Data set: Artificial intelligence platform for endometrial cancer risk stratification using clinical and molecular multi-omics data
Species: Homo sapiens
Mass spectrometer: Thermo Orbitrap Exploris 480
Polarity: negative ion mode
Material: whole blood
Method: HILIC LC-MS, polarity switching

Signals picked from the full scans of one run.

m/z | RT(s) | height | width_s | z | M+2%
701.822 | 381 | 8.9e5 | 7 | 1 | 44
367.956 | 381 | 6.3e5 | 7 | - | -
465.933 | 381 | 4.9e5 | 6 | - | -
231.039 | 382 | 2.7e6 | 4 | 1 | 6
187.013 | 382 | 2.2e6 | 3 | - | -
179.056 | 382 | 1.2e6 | 9 | - | -
350.869 | 382 | 9.3e5 | 15 | - | -
246.039 | 382 | 8.6e5 | 9 | - | -
407.891 | 382 | 8.0e5 | 8 | - | -
75.028 | 382 | 8.0e5 | 7 | - | -
202.012 | 382 | 7.7e5 | 4 | - | -
603.845 | 382 | 7.1e5 | 7 | - | -
132.067 | 382 | 6.7e5 | 8 | - | -
130.051 | 383 | 1.1e6 | 14 | - | -
134.047 | 384 | 8.4e5 | 7 | - | -
252.892 | 384 | 6.4e5 | 16 | - | -
164.039 | 385 | 2.6e6 | 7 | - | -
277.993 | 385 | 1.1e6 | 5 | - | -
280.104 | 385 | 9.0e5 | 6 | - | -
341.109 | 385 | 7.7e5 | 7 | 1 | -
418.967 | 385 | 5.9e5 | 5 | - | -
141.067 | 385 | 7.1e6 | 5 | 1 | 2
165.040 | 385 | 3.3e6 | 8 | 1 | -
185.057 | 385 | 2.7e6 | 5 | 1 | -
182.032 | 385 | 2.6e6 | 7 | - | -
135.030 | 385 | 2.5e6 | 10 | - | -
241.023 | 385 | 2.2e6 | 5 | 1 | -
159.077 | 385 | 2.0e6 | 5 | 1 | -
223.013 | 385 | 2.0e6 | 5 | 1 | -
240.037 | 385 | 1.9e6 | 5 | 1 | -
224.079 | 385 | 1.3e6 | 4 | 1 | -
349.030 | 385 | 1.2e6 | 5 | 1 | 9
139.026 | 385 | 8.5e5 | 7 | - | -
320.990 | 385 | 8.5e5 | 5 | - | -
468.985 | 385 | 6.2e5 | 8 | 1 | -
375.970 | 385 | 5.6e5 | 4 | - | -
122.000 | 385 | 5.2e5 | 5 | - | -
447.007 | 385 | 5.1e5 | 5 | - | -
165.005 | 386 | 4.7e6 | 4 | 1 | -
105.019 | 386 | 4.9e5 | 11 | - | -
252.952 | 387 | 2.3e6 | 5 | 1 | 10
131.035 | 387 | 1.5e6 | 3 | - | -
236.861 | 387 | 9.1e5 | 12 | - | -
154.975 | 387 | 9.0e5 | 5 | - | -
103.004 | 388 | 4.9e5 | 12 | - | -
99.009 | 389 | 3.5e6 | 5 | 1 | -
116.072 | 389 | 1.7e6 | 4 | - | -
109.041 | 389 | 1.5e6 | 3 | - | -
302.076 | 389 | 1.1e6 | 5 | - | -
243.039 | 389 | 7.9e6 | 7 | 1 | 9
280.995 | 389 | 4.8e6 | 7 | 1 | 13
404.999 | 389 | 2.0e6 | 7 | 1 | 23
378.972 | 389 | 1.7e6 | 7 | 1 | 24
145.053 | 389 | 1.1e6 | 3 | - | -
339.000 | 389 | 1.0e6 | 3 | - | -
465.020 | 389 | 9.4e5 | 6 | - | -
336.961 | 389 | 9.4e5 | 7 | - | -
438.993 | 389 | 8.0e5 | 6 | - | -
320.930 | 389 | 7.6e5 | 7 | - | -
301.044 | 389 | 6.3e5 | 3 | - | -
525.041 | 389 | 6.1e5 | 6 | 1 | 28
562.997 | 389 | 5.0e5 | 5 | - | -
341.016 | 389 | 4.9e5 | 8 | - | -
317.046 | 389 | 4.8e5 | 11 | - | -
315.071 | 390 | 2.9e6 | 6 | 1 | 8
118.051 | 390 | 1.8e6 | 8 | - | -
146.059 | 390 | 1.5e6 | 7 | 1 | -
147.066 | 390 | 1.3e6 | 7 | - | -
476.949 | 390 | 1.1e6 | 7 | 1 | 28
427.064 | 390 | 5.9e5 | 6 | - | -
145.071 | 390 | 5.6e5 | 7 | - | -
88.040 | 391 | 4.6e6 | 6 | - | -
367.043 | 391 | 1.2e6 | 7 | 1 | 31
147.030 | 391 | 5.7e6 | 7 | 1 | -
349.030 | 391 | 1.3e6 | 5 | 1 | -
128.035 | 392 | 7.5e6 | 7 | 1 | -
288.060 | 392 | 7.2e6 | 5 | 1 | 8
311.075 | 392 | 2.7e6 | 5 | 1 | -
113.036 | 392 | 2.1e6 | 7 | 1 | -
109.041 | 392 | 1.8e6 | 7 | 1 | -
101.072 | 392 | 1.3e6 | 7 | - | -
160.025 | 392 | 1.1e6 | 5 | - | -
129.019 | 392 | 8.3e5 | 5 | - | -
84.045 | 392 | 6.0e5 | 8 | - | -
189.088 | 392 | 4.9e5 | 7 | - | -
338.087 | 393 | 5.2e6 | 5 | 1 | 6
376.043 | 393 | 4.9e5 | 5 | - | -
131.046 | 393 | 8.3e6 | 7 | 1 | -
174.041 | 393 | 4.9e6 | 5 | 1 | -
168.078 | 393 | 3.6e6 | 7 | 1 | -
116.072 | 393 | 1.8e6 | 17 | - | -
110.072 | 393 | 1.6e6 | 4 | 1 | -
101.024 | 393 | 1.4e6 | 14 | - | -
203.067 | 393 | 1.1e6 | 5 | - | -
241.023 | 394 | 2.1e6 | 5 | 1 | 9
185.057 | 394 | 1.3e6 | 5 | - | -
114.020 | 394 | 1.2e6 | 8 | - | -
267.012 | 394 | 1.0e6 | 5 | - | -
274.045 | 394 | 6.0e5 | 5 | - | -
304.967 | 394 | 5.1e5 | 5 | - | -
266.979 | 394 | 4.8e5 | 7 | - | -
192.018 | 395 | 2.0e6 | 6 | - | -
297.061 | 395 | 1.8e6 | 5 | - | -
347.088 | 395 | 1.2e6 | 5 | - | -
247.034 | 395 | 1.1e6 | 6 | - | -
202.012 | 395 | 8.3e5 | 7 | - | -
288.997 | 395 | 7.2e5 | 5 | - | -
239.968 | 395 | 7.1e5 | 5 | - | -
289.995 | 395 | 6.6e5 | 5 | - | -
322.113 | 395 | 7.0e6 | 3 | 1 | -
313.113 | 395 | 4.8e6 | 3 | 1 | -
265.021 | 395 | 1.4e6 | 3 | - | -
132.030 | 395 | 1.4e6 | 4 | - | -
299.097 | 395 | 1.1e6 | 3 | - | -
215.067 | 395 | 1.0e6 | 4 | - | -
278.929 | 395 | 8.5e5 | 3 | - | -
72.009 | 395 | 7.1e5 | 8 | - | -
81.046 | 395 | 5.8e5 | 6 | - | -
281.087 | 396 | 8.2e6 | 3 | - | -
231.060 | 396 | 6.3e6 | 3 | - | -
167.044 | 396 | 5.2e6 | 3 | - | -
93.046 | 396 | 4.1e6 | 3 | - | -
331.114 | 396 | 3.2e6 | 3 | - | -
110.072 | 396 | 2.4e6 | 3 | - | -
137.036 | 396 | 2.2e6 | 6 | 1 | -
193.035 | 396 | 2.0e6 | 7 | - | -
155.060 | 396 | 1.5e6 | 6 | - | -
258.071 | 396 | 1.1e6 | 3 | - | -
225.049 | 396 | 1.1e6 | 3 | - | -
136.052 | 396 | 8.1e5 | 5 | - | -
274.021 | 396 | 7.5e5 | 3 | - | -
144.028 | 396 | 7.3e5 | 4 | - | -
223.994 | 396 | 6.7e5 | 3 | - | -
295.102 | 396 | 5.2e5 | 3 | - | -
119.017 | 397 | 1.1e6 | 3 | - | -
238.994 | 397 | 9.9e5 | 7 | - | -
344.958 | 397 | 9.8e5 | 3 | - | -
356.024 | 397 | 8.2e5 | 3 | - | -
262.955 | 397 | 7.9e5 | 3 | - | -
622.915 | 397 | 7.0e5 | 3 | - | -
237.049 | 397 | 6.6e5 | 3 | - | -
318.081 | 397 | 6.1e5 | 3 | - | -
407.045 | 397 | 5.6e5 | 3 | - | -
336.971 | 397 | 5.6e5 | 3 | - | -
208.020 | 397 | 5.5e5 | 3 | - | -
236.065 | 397 | 7.3e6 | 3 | - | -
176.044 | 397 | 6.8e6 | 5 | 1 | -
258.047 | 397 | 4.7e6 | 4 | - | -
249.047 | 397 | 2.4e6 | 5 | - | -
309.068 | 397 | 2.3e6 | 4 | - | -
606.942 | 397 | 2.0e6 | 3 | - | -
213.049 | 397 | 1.7e6 | 4 | - | -
418.974 | 397 | 1.7e6 | 4 | - | -
442.993 | 397 | 1.5e6 | 5 | - | -
426.961 | 397 | 1.4e6 | 5 | - | -
360.990 | 397 | 1.3e6 | 3 | - | -
156.028 | 397 | 1.2e6 | 5 | - | -
268.042 | 397 | 1.1e6 | 5 | - | -
154.012 | 397 | 1.1e6 | 6 | - | -
75.009 | 397 | 1.0e6 | 11 | - | -
200.054 | 397 | 1.0e6 | 3 | - | -
786.921 | 397 | 8.5e5 | 3 | - | -
524.938 | 397 | 8.5e5 | 4 | - | -
438.027 | 397 | 8.2e5 | 3 | - | -
448.022 | 397 | 7.8e5 | 3 | - | -
170.043 | 397 | 7.5e5 | 4 | - | -
489.048 | 397 | 7.4e5 | 3 | - | -
201.099 | 397 | 6.0e5 | 4 | - | -
540.970 | 397 | 5.5e5 | 3 | - | -
728.937 | 397 | 5.1e5 | 3 | - | -
250.081 | 397 | 4.9e5 | 3 | - | -
391.071 | 398 | 2.8e6 | 5 | - | -
582.980 | 398 | 2.7e6 | 7 | - | -
770.947 | 398 | 2.6e6 | 4 | 1 | -
340.050 | 398 | 2.6e6 | 7 | - | -
688.944 | 398 | 2.5e6 | 4 | 1 | -
508.964 | 398 | 2.5e6 | 5 | - | -
432.048 | 398 | 2.4e6 | 5 | - | -
500.977 | 398 | 1.9e6 | 4 | - | -
413.053 | 398 | 1.9e6 | 6 | - | -
524.996 | 398 | 1.7e6 | 7 | - | -
350.045 | 398 | 1.6e6 | 6 | - | -
331.050 | 398 | 1.6e6 | 5 | - | -
514.051 | 398 | 1.6e6 | 7 | - | -
712.963 | 398 | 1.0e6 | 4 | - | -
868.923 | 398 | 7.9e5 | 3 | - | -
571.051 | 398 | 6.7e5 | 3 | - | -
778.934 | 398 | 6.5e5 | 3 | - | -
950.928 | 398 | 6.2e5 | 3 | - | -
530.025 | 398 | 6.1e5 | 3 | - | -
672.970 | 399 | 8.7e6 | 7 | - | -
320.997 | 399 | 7.1e6 | 8 | 1 | -
590.967 | 399 | 4.9e6 | 6 | - | -
664.983 | 399 | 3.9e6 | 5 | 1 | 13
473.074 | 399 | 3.0e6 | 4 | 1 | -
934.953 | 399 | 3.0e6 | 3 | 1 | -
852.950 | 399 | 2.9e6 | 5 | 1 | -
422.053 | 399 | 2.0e6 | 7 | - | -
1024.943 | 399 | 1.7e6 | 9 | - | -
555.077 | 399 | 1.7e6 | 7 | - | -
